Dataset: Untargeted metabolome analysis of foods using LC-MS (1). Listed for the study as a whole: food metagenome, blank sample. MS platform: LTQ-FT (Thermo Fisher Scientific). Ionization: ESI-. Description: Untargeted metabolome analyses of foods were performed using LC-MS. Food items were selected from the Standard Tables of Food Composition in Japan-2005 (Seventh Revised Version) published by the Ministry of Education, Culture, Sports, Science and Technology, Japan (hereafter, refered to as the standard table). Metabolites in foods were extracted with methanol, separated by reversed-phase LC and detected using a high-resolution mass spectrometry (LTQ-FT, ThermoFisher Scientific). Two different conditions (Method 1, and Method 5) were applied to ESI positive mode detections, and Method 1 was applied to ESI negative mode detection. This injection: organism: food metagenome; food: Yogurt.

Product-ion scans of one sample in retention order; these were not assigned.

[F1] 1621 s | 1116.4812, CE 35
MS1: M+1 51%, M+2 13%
1054.498 (67), 1055.504 (85), 1072.381 (49), 1080.450 (91), 1081.466 (195), 1082.515 (100), 1098.477 (515), 1099.485 (999), 1100.445 (321)

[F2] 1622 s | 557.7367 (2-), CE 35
526.971 (42), 540.214 (227), 540.930 (68), 549.005 (999)

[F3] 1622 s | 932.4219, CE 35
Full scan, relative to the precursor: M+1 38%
844.408 (50), 845.401 (103), 888.431 (528), 889.476 (999)

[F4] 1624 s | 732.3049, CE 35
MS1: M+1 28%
369.262 (59), 467.262 (82), 696.367 (49), 714.315 (999)

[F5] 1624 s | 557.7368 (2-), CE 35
527.012 (81), 540.152 (380), 540.898 (44), 548.930 (999), 728.427 (45)

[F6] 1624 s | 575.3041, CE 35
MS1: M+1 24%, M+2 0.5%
487.361 (145), 501.410 (71), 531.397 (999), 545.387 (83)

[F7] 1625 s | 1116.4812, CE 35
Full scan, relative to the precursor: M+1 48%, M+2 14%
1055.394 (83), 1072.621 (42), 1080.413 (56), 1081.453 (231), 1082.469 (111), 1098.479 (484), 1099.486 (999), 1100.534 (465)

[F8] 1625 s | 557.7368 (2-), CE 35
540.197 (241), 540.928 (74), 548.972 (999)

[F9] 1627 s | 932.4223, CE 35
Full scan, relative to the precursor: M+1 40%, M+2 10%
844.397 (112), 888.440 (999)

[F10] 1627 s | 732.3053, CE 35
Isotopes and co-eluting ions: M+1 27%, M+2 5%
369.336 (87), 467.331 (67), 696.452 (49), 714.366 (999)

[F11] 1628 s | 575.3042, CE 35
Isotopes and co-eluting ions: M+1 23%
487.422 (128), 501.351 (50), 513.422 (47), 531.324 (999), 545.452 (71)

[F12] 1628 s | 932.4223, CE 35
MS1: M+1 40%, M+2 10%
844.464 (46), 845.557 (90), 888.472 (537), 889.439 (999)
